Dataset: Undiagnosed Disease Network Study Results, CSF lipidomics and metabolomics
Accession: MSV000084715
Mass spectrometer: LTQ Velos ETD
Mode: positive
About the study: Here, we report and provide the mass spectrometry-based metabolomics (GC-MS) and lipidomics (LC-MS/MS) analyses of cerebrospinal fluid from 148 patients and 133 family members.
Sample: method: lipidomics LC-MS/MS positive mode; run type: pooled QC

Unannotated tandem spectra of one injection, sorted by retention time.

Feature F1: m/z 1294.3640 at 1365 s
Mass, rel_int
281.130, 5
341.072, 9
355.152, 37
356.054, 17
429.093, 44
430.116, 20
503.086, 21
504.219, 13
577.084, 8
578.222, 9
1244.392, 8
1258.809, 38
1259.719, 29
1260.341, 100

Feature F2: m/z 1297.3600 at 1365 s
Mass, rel_int
281.046, 7
341.058, 9
355.076, 23
356.145, 13
357.122, 8
429.055, 13
430.102, 15
431.069, 9
503.220, 10
504.201, 7
505.087, 9
1246.160, 9
1260.591, 12
1262.100, 100

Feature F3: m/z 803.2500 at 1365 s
Mass, rel_int
184.112, 17
359.139, 9
401.185, 8
414.395, 21
461.006, 10
541.061, 11
661.672, 23
662.545, 11
714.909, 25
715.835, 10
726.844, 10
744.420, 8
759.618, 100
760.679, 38

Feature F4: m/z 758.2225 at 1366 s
Mass, rel_int
147.066, 19
149.045, 53
221.085, 46
225.044, 25
239.096, 12
281.052, 100
299.062, 60
326.966, 12
341.019, 73
344.977, 13
355.071, 43
359.030, 42
415.038, 52
429.090, 15

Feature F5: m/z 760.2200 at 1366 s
Mass, rel_int
149.045, 78
221.085, 55
225.044, 32
281.052, 100
282.052, 43
283.049, 42
299.062, 55
341.019, 56
342.019, 29
343.017, 43
355.071, 32
359.030, 33
415.038, 30
417.036, 42

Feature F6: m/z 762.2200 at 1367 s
Mass, rel_int
280.995, 78
282.003, 62
283.022, 84
284.003, 29
285.001, 24
342.971, 18
430.038, 25
431.068, 53
432.039, 34
433.043, 32
504.149, 37
505.116, 98
506.091, 66
507.086, 100

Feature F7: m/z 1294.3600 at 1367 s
Mass, rel_int
281.182, 23
341.059, 31
355.111, 96
371.170, 6
428.172, 5
429.146, 88
445.175, 19
503.118, 62
577.099, 16
1021.084, 9
1243.415, 9
1257.860, 15
1258.788, 93
1259.472, 100

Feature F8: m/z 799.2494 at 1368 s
Mass, rel_int
184.039, 100
547.403, 5
563.167, 3
658.434, 4
722.753, 3
738.721, 2
739.625, 6
781.772, 15
782.828, 3

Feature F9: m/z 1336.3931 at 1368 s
Mass, rel_int
461.220, 8
541.366, 11
864.752, 3
1114.703, 16
1160.509, 7
1161.445, 6
1174.948, 4
1246.228, 4
1248.247, 16
1249.304, 100
1279.283, 6

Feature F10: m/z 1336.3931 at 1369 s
Mass, rel_int
938.003, 11
1024.520, 25
1091.190, 10
1114.305, 9
1156.911, 47
1160.053, 5
1169.389, 13
1209.357, 6
1248.022, 100
1274.614, 25
1301.042, 4

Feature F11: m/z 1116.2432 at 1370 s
Mass, rel_int
891.020, 17
906.153, 22
978.944, 13
980.134, 52
994.134, 100
1010.196, 43
1029.108, 20
1067.326, 12
1068.200, 80
1074.780, 15
1082.262, 57
1084.304, 49
1099.518, 25
1100.269, 86

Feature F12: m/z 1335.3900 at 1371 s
Mass, rel_int
623.413, 10
965.716, 8
1062.549, 7
1084.921, 13
1085.922, 13
1145.883, 8
1159.045, 37
1173.159, 20
1191.646, 10
1226.061, 14
1246.931, 100
1299.939, 13
1306.234, 9
1317.214, 11

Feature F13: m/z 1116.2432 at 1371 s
Mass, rel_int
817.277, 7
891.152, 10
905.198, 30
979.308, 32
993.205, 100
1009.287, 13
1028.092, 17
1066.758, 13
1067.362, 73
1081.259, 28
1082.260, 7
1083.228, 35
1098.825, 27
1099.441, 68

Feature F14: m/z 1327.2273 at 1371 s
Mass, rel_int
1101.046, 25
1115.156, 14
1131.605, 11
1175.126, 13
1189.053, 100
1202.036, 11
1203.210, 41
1205.199, 22
1220.419, 10
1221.123, 67
1276.510, 11
1277.245, 95
1292.360, 17
1293.262, 61

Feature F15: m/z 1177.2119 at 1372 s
Mass, rel_int
893.140, 4
967.106, 7
1040.567, 6
1041.277, 25
1055.241, 13
1057.405, 12
1071.148, 15
1129.091, 72
1141.852, 4
1142.711, 14
1143.325, 26
1145.147, 31
1159.781, 5
1161.197, 100

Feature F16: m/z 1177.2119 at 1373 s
Mass, rel_int
743.208, 4
881.181, 6
906.057, 4
951.971, 3
965.953, 7
1040.096, 18
1054.009, 14
1070.100, 23
1128.137, 70
1141.321, 9
1142.153, 21
1143.920, 29
1159.095, 12
1160.095, 100

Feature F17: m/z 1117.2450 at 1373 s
Mass, rel_int
827.596, 9
834.107, 19
894.244, 13
918.951, 9
982.133, 32
995.228, 30
996.215, 100
1012.114, 39
1070.262, 71
1083.671, 16
1084.401, 27
1086.275, 60
1101.629, 12
1102.378, 73

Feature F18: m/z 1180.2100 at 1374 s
Mass, rel_int
880.928, 10
968.166, 9
982.947, 8
1041.956, 14
1042.589, 10
1043.288, 22
1057.246, 18
1073.078, 33
1092.118, 9
1130.106, 9
1131.159, 47
1145.352, 44
1162.472, 33
1163.149, 100

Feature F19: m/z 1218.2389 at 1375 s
Mass, rel_int
574.344, 15
593.230, 34
651.752, 34
666.074, 25
890.587, 35
893.057, 17
935.848, 14
1023.005, 13
1111.116, 20
1131.201, 100
1136.599, 18
1145.518, 16
1158.930, 67
1203.197, 23

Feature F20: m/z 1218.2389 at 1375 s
Mass, rel_int
573.242, 100
613.251, 11
788.547, 25
827.505, 11
832.342, 10
898.796, 11
908.232, 16
912.444, 10
933.781, 16
1110.061, 10
1124.514, 12
1130.120, 12
1158.250, 26
1161.716, 7

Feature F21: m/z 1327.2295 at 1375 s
Mass, rel_int
1011.873, 5
1099.026, 7
1100.019, 15
1113.921, 9
1186.317, 8
1187.123, 7
1188.117, 61
1201.110, 7
1202.073, 34
1204.015, 28
1219.259, 11
1220.225, 22
1275.933, 100
1292.063, 71

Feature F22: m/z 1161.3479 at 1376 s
Mass, rel_int
281.101, 16
282.242, 11
343.175, 8
355.108, 43
356.202, 18
357.102, 11
401.132, 10
429.132, 31
430.043, 33
431.128, 21
1111.590, 16
1112.604, 60
1113.382, 100
1127.310, 52

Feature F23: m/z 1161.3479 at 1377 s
Mass, rel_int
340.983, 9
355.003, 58
356.134, 20
429.113, 58
430.141, 33
445.165, 10
503.150, 22
504.122, 13
577.159, 9
652.112, 10
1110.100, 12
1111.306, 28
1112.287, 100
1126.261, 51

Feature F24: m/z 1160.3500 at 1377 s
Mass, rel_int
267.130, 7
281.050, 16
285.035, 5
341.036, 8
355.184, 43
371.127, 8
429.129, 68
445.153, 11
503.193, 34
577.131, 10
1072.164, 7
1110.458, 44
1111.255, 100
1125.280, 28

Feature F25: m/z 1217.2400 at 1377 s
Mass, rel_int
573.327, 100
737.091, 15
833.344, 24
933.434, 14
966.054, 20
967.599, 22
1041.187, 17
1054.567, 21
1101.370, 15
1127.404, 21
1129.177, 22
1181.429, 57
1202.674, 13
1217.255, 63

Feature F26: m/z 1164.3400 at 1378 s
Mass, rel_int
280.943, 5
325.333, 6
355.196, 8
356.062, 11
357.193, 20
359.070, 5
429.255, 8
430.108, 22
431.102, 15
505.153, 11
1113.152, 6
1114.318, 23
1115.330, 100
1129.330, 36

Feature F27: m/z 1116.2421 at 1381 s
Mass, rel_int
893.676, 3
906.091, 8
979.368, 4
980.127, 15
993.984, 12
1010.063, 8
1029.184, 3
1059.200, 2
1067.040, 4
1068.171, 34
1081.319, 15
1082.198, 100
1084.082, 12
1100.145, 34

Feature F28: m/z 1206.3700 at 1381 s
Mass, rel_int
566.198, 37
755.883, 58
793.775, 34
894.782, 33
924.886, 53
1030.343, 42
1055.318, 71
1071.313, 82
1102.223, 32
1129.425, 100
1146.671, 49
1187.033, 36
1188.146, 35
1190.231, 42

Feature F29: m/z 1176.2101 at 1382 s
Mass, rel_int
281.130, 21
341.022, 17
398.431, 18
400.983, 24
820.104, 19
835.839, 15
937.019, 29
1088.697, 23
1091.950, 50
1114.263, 24
1127.986, 21
1142.032, 100
1147.052, 19
1160.093, 46

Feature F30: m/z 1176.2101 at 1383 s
Mass, rel_int
429.207, 87
630.884, 36
820.280, 45
836.008, 47
954.111, 42
1053.264, 42
1069.298, 43
1088.075, 73
1090.750, 79
1091.632, 54
1127.339, 77
1141.274, 100
1143.315, 60
1159.218, 36

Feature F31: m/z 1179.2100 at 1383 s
Mass, rel_int
631.551, 40
698.029, 67
879.541, 39
982.204, 63
1000.179, 72
1055.133, 63
1056.117, 67
1070.996, 54
1090.759, 55
1094.663, 39
1130.050, 92
1144.430, 39
1161.145, 50
1161.921, 100

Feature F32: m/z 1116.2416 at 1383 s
Mass, rel_int
817.196, 5
905.154, 10
954.164, 5
979.099, 19
993.146, 19
1009.129, 24
1028.253, 8
1067.226, 47
1075.040, 4
1081.115, 100
1082.088, 6
1083.286, 18
1098.636, 19
1099.433, 49

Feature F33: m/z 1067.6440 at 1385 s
Mass, rel_int
787.333, 13
843.395, 71
899.457, 93
955.520, 100
1011.582, 19

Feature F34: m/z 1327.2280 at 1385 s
Mass, rel_int
835.922, 4
1101.047, 11
1114.553, 3
1115.247, 14
1188.212, 8
1189.054, 42
1203.193, 22
1205.155, 23
1220.147, 6
1221.174, 30
1277.079, 100
1292.508, 21
1293.241, 64
1310.847, 3

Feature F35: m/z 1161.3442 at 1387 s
Mass, rel_int
280.929, 16
355.375, 12
429.204, 18
431.206, 15
481.477, 9
505.088, 11
519.121, 13
651.120, 12
939.647, 11
954.045, 8
1073.940, 13
1105.782, 11
1111.864, 21
1113.197, 100

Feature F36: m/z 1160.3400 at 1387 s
Mass, rel_int
341.068, 24
355.222, 41
414.952, 22
429.157, 97
433.521, 24
651.249, 26
938.084, 23
1042.634, 27
1056.099, 23
1095.092, 29
1110.734, 100
1111.403, 50
1124.528, 22
1125.235, 24

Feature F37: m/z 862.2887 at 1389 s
Mass, rel_int
207.047, 6
237.077, 100
311.103, 14
355.139, 8
371.092, 10
385.094, 6
429.086, 4
445.092, 8
459.152, 6
519.223, 3
533.192, 5
607.135, 6
681.203, 3
802.677, 4

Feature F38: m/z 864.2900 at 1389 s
Mass, rel_int
207.069, 2
223.064, 3
225.045, 2
237.080, 100
238.080, 26
239.076, 24
311.099, 5

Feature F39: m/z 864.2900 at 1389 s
Mass, rel_int
207.055, 7
237.048, 100
238.044, 28
239.042, 28
311.125, 13
312.083, 4
313.044, 7
355.043, 6
357.012, 4
371.104, 9
373.152, 7
385.122, 5
459.056, 4
609.129, 5

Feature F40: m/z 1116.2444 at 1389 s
Mass, rel_int
809.697, 15
819.129, 14
893.217, 11
920.575, 22
981.106, 17
995.211, 57
1010.313, 21
1011.181, 100
1030.055, 13
1069.157, 34
1074.805, 15
1075.992, 24
1083.164, 51
1101.032, 39

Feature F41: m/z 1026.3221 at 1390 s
Mass, rel_int
163.063, 2
207.071, 3
223.064, 5
237.080, 100
311.098, 3
321.196, 2
424.730, 2
517.248, 2

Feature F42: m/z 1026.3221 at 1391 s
Mass, rel_int
237.074, 11
311.177, 2
681.167, 3
755.246, 5
976.398, 14
977.294, 100

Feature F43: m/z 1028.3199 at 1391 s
Mass, rel_int
163.061, 4
207.069, 4
223.064, 7
237.080, 100
238.081, 27
239.077, 18
311.099, 6
312.100, 2

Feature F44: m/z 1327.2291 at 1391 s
Mass, rel_int
1099.235, 8
1099.984, 12
1114.220, 24
1187.045, 29
1188.046, 82
1200.726, 10
1201.625, 13
1202.281, 14
1203.913, 54
1220.205, 44
1275.450, 19
1276.293, 99
1276.919, 14
1292.153, 100

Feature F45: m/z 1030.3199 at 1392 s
Mass, rel_int
163.061, 5
207.033, 2
207.069, 3
223.064, 6
225.058, 3
237.080, 100
238.080, 41
239.076, 36
240.077, 6
311.100, 4
312.100, 3
313.097, 3

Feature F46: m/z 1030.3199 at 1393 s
Mass, rel_int
237.044, 6
238.119, 3
239.036, 3
758.221, 2
980.177, 58
981.184, 100

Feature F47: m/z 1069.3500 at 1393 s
Mass, rel_int
788.477, 2
831.959, 4
893.114, 10
957.412, 17
981.016, 11
1012.584, 5
1013.625, 100
1015.366, 5
1027.668, 6
1038.722, 2
1054.973, 7

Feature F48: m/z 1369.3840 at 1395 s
Mass, rel_int
341.016, 13
355.054, 31
356.230, 16
429.024, 59
430.167, 25
503.281, 41
505.185, 17
577.239, 13
727.410, 8
891.090, 9
1317.963, 10
1333.350, 8
1334.515, 91
1335.360, 100

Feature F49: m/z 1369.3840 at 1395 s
Mass, rel_int
324.901, 8
341.053, 9
355.171, 32
356.182, 12
428.994, 40
430.152, 20
503.200, 13
504.224, 16
577.403, 8
1096.287, 5
1331.837, 5
1332.743, 20
1333.440, 13
1334.134, 100

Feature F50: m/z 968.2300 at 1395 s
Mass, rel_int
773.156, 2
847.287, 9
934.589, 20
935.259, 100
951.140, 85
951.890, 3

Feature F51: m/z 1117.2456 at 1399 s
Mass, rel_int
906.424, 6
907.275, 9
979.508, 5
980.286, 5
981.237, 55
995.352, 11
1027.117, 4
1069.167, 100
1077.032, 7
1083.311, 31
1084.559, 15
1085.393, 36
1101.120, 20
1102.760, 7

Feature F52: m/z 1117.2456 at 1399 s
Mass, rel_int
832.332, 5
979.011, 6
980.130, 61
1010.387, 12
1029.115, 9
1032.910, 4
1056.860, 4
1068.204, 100
1075.138, 6
1082.218, 21
1084.053, 33
1089.873, 4
1100.210, 21
1108.814, 4

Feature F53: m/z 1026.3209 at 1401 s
Mass, rel_int
237.099, 10
681.237, 3
755.211, 6
976.678, 25
977.302, 100

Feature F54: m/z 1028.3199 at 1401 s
Mass, rel_int
163.061, 3
207.069, 5
223.064, 6
237.080, 100
238.080, 23
239.076, 14
311.099, 6

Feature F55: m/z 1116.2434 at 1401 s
Mass, rel_int
817.044, 17
891.067, 20
892.161, 12
905.162, 22
979.065, 100
1009.211, 26
1027.062, 17
1027.950, 47
1066.563, 57
1067.230, 85
1081.217, 69
1083.083, 44
1098.277, 13
1099.387, 47

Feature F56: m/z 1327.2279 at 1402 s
Mass, rel_int
1100.020, 6
1100.957, 15
1115.212, 15
1188.292, 20
1189.137, 50
1203.094, 30
1204.114, 11
1205.098, 73
1219.418, 20
1220.522, 35
1221.148, 39
1221.922, 6
1277.180, 100
1293.051, 67

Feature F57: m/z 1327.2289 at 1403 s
Mass, rel_int
1026.028, 7
1100.097, 17
1114.173, 14
1130.124, 7
1187.091, 8
1188.090, 56
1201.998, 12
1202.786, 7
1204.163, 100
1219.411, 11
1220.052, 77
1275.124, 8
1276.206, 77
1291.918, 45

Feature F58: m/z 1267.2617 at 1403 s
Mass, rel_int
1041.079, 8
1054.397, 5
1055.328, 11
1070.995, 3
1129.193, 17
1141.294, 3
1143.180, 15
1145.181, 7
1160.344, 3
1161.205, 15
1216.616, 20
1217.288, 83
1232.265, 15
1233.177, 100

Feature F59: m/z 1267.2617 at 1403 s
Mass, rel_int
966.172, 3
1040.130, 6
1054.135, 9
1070.046, 5
1128.113, 20
1142.141, 26
1144.131, 6
1160.090, 7
1215.289, 18
1216.288, 100
1230.917, 3
1231.604, 20
1232.214, 68
1249.685, 3

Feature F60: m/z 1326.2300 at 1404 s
Mass, rel_int
1025.224, 5
1099.069, 12
1099.733, 4
1113.231, 19
1114.964, 5
1187.065, 71
1200.669, 6
1201.303, 13
1203.125, 100
1218.583, 26
1219.269, 80
1275.150, 67
1290.359, 12
1291.238, 51
